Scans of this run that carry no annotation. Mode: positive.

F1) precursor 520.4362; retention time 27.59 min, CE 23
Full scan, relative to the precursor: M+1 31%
x = np.array([73.9154, 60.8963, 146.8187, 174.9911, 152.9016, 269.3067, 376.3319])
ab = np.array([100, 95, 94, 90, 88, 84, 82])

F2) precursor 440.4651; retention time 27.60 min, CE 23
x = np.array([177.1463, 269.3098, 211.9240, 141.8980, 140.0301, 150.9479, 423.9530, 241.9907])
ab = np.array([100, 94, 93, 92, 88, 87, 87, 84])

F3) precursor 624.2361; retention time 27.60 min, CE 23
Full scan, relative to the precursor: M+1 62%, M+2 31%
x = np.array([465.9675, 448.6977, 358.4414, 414.9651, 290.8958])
ab = np.array([100, 88, 80, 73, 72])

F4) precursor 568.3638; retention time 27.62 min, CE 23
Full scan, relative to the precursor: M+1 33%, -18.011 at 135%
x = np.array([157.8446, 237.4894, 265.5597, 96.4566, 106.2654, 100.7530, 189.9846])
ab = np.array([100, 99, 94, 94, 91, 90, 88])

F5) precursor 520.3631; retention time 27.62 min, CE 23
x = np.array([210.0248, 69.0543, 261.2124, 69.0365])
ab = np.array([100, 93, 92, 84])

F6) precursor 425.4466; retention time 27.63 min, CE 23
x = np.array([344.1902, 87.0191, 163.0826, 127.9725, 118.8989])
ab = np.array([100, 94, 87, 80, 78])

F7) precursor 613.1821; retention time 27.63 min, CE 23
x = np.array([358.0675, 356.0701, 357.0678, 88.9778, 355.0685, 204.8461, 139.8380, 65.9599, 395.4373, 113.9886, 507.4155, 485.2501, 139.0956, 119.9063])
ab = np.array([100, 93, 78, 32, 30, 29, 26, 26, 26, 26, 25, 24, 24, 24])

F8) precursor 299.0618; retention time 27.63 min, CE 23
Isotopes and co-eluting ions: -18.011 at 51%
x = np.array([225.1278, 299.0617, 281.2728, 128.1623])
ab = np.array([100, 40, 25, 22])

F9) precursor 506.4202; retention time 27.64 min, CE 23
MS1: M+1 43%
x = np.array([281.9217, 86.0325, 214.1391, 462.5041, 263.1832, 314.1352, 415.8381])
ab = np.array([100, 99, 99, 99, 96, 89, 86])

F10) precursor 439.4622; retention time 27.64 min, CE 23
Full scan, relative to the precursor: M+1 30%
x = np.array([254.9172, 156.8011, 106.1038, 62.0606])
ab = np.array([100, 88, 86, 84])

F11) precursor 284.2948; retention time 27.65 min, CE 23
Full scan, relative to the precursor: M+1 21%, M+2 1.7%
x = np.array([284.2946])
ab = np.array([100])

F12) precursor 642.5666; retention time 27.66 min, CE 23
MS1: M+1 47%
x = np.array([255.8131, 383.9926, 149.9582, 116.9240, 434.3052, 310.0514, 157.1957])
ab = np.array([100, 99, 91, 91, 86, 83, 82])

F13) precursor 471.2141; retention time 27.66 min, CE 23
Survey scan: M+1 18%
x = np.array([471.2145, 405.3224, 408.9172, 150.1224, 332.8984, 245.8459, 179.0712, 256.1227, 52.9058])
ab = np.array([100, 7, 6, 6, 6, 5, 5, 5, 5])

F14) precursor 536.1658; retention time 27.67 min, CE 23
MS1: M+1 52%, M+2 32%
x = np.array([299.0614, 415.0380, 281.0513, 503.1067, 203.0712, 68.9048, 199.9149, 104.0438])
ab = np.array([100, 47, 38, 35, 29, 27, 27, 26])

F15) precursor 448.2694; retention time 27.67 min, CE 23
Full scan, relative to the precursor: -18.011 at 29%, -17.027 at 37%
x = np.array([430.1508, 100.0856, 133.1377, 271.2724, 433.9157, 128.8596])
ab = np.array([100, 67, 58, 58, 57, 53])

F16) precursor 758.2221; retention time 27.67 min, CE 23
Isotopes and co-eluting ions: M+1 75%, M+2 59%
x = np.array([299.0616, 429.0886, 503.1078, 415.0364, 355.0704, 281.0508, 359.0282, 239.0952, 221.0848, 184.0739, 225.0428, 167.0556, 341.0174, 149.0449, 202.0888, 295.1047, 758.2288, 404.2887])
ab = np.array([100, 55, 44, 41, 35, 34, 33, 15, 12, 11, 10, 7, 7, 7, 6, 5, 5, 5])

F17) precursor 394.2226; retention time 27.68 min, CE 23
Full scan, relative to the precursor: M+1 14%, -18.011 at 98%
x = np.array([106.8631, 141.1608, 113.8394, 236.9147, 270.2324, 325.2840, 253.0499])
ab = np.array([100, 95, 93, 90, 88, 86, 85])

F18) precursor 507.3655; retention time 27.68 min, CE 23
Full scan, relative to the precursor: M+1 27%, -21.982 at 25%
x = np.array([507.3649, 238.2779, 278.7797])
ab = np.array([100, 5, 4])

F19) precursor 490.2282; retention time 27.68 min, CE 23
x = np.array([490.2288, 434.2540, 378.1908, 202.0656, 377.1887, 433.2520, 253.9221, 60.9896, 52.9872, 405.9081])
ab = np.array([100, 27, 17, 10, 9, 8, 7, 6, 6, 6])

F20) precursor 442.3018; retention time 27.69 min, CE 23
x = np.array([442.3004, 248.7810, 92.0712, 127.9790, 189.9606])
ab = np.array([100, 5, 5, 5, 4])

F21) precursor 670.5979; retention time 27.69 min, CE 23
x = np.array([401.9043, 241.0641, 208.0730, 493.0725, 525.1765, 243.2273, 90.8920, 90.9763])
ab = np.array([100, 96, 94, 91, 89, 88, 87, 85])

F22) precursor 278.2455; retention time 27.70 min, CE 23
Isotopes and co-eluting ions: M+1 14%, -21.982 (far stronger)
x = np.array([278.2452, 80.9478, 236.1724, 236.1572, 209.0269, 149.0233, 50.0434, 203.1458, 51.0416])
ab = np.array([100, 25, 23, 23, 22, 21, 21, 21, 20])

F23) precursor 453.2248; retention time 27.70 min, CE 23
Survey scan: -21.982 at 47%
x = np.array([453.2249, 104.0151, 333.0056, 230.1784, 102.0711, 144.1715, 195.9540, 147.9797])
ab = np.array([100, 10, 10, 9, 9, 8, 8, 8])

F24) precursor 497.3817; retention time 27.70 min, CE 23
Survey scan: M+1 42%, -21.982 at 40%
x = np.array([481.3750, 267.7244, 296.7305, 285.2153, 61.0915])
ab = np.array([100, 87, 82, 81, 70])

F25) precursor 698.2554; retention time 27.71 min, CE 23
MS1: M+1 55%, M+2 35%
x = np.array([221.0844, 295.1028, 369.1223, 299.0634, 239.0957, 275.2376, 192.1987, 80.9478, 191.2191, 122.0730, 112.0116, 106.0200])
ab = np.array([100, 99, 95, 60, 56, 50, 48, 47, 46, 43, 43, 41])

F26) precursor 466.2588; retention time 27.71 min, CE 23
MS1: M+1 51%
x = np.array([434.3888, 71.9912, 92.9946, 344.0259, 83.0513, 78.9333, 373.8579, 179.8347, 173.8015, 174.1431, 308.7824])
ab = np.array([100, 98, 97, 90, 89, 85, 84, 81, 80, 79, 79])

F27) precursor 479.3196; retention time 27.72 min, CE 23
x = np.array([54.9563, 207.8046, 96.0156, 244.2001, 103.8905])
ab = np.array([100, 88, 87, 85, 78])

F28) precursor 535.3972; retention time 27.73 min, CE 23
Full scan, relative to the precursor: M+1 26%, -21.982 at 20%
x = np.array([535.3967, 299.0622, 495.8929, 504.2483, 461.2807, 270.1151, 176.9329, 71.0683, 68.0199, 503.1759])
ab = np.array([100, 15, 7, 6, 6, 6, 5, 5, 5, 5])

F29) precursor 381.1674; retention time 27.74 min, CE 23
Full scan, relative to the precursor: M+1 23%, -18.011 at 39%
x = np.array([381.1672, 284.7005, 316.6872, 233.0101, 86.1031, 238.8670])
ab = np.array([100, 2, 2, 2, 1, 1])

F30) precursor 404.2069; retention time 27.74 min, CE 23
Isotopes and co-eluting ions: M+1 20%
x = np.array([404.2096, 56.9124, 56.8922, 335.3853, 120.8428])
ab = np.array([100, 99, 82, 78, 76])

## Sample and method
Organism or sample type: Homo sapiens
Instrument: Thermo Orbitrap Exploris 240
Study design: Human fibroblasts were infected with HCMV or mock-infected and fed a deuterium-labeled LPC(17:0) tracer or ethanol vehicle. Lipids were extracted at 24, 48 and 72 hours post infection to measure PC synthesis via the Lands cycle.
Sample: time: 24 hours post infection; material: cultured fibroblast cells; strain: HFF-hTERT fibroblasts; treatment: mock infection; sample source: Primary human fibroblast cells (HFF)
Title: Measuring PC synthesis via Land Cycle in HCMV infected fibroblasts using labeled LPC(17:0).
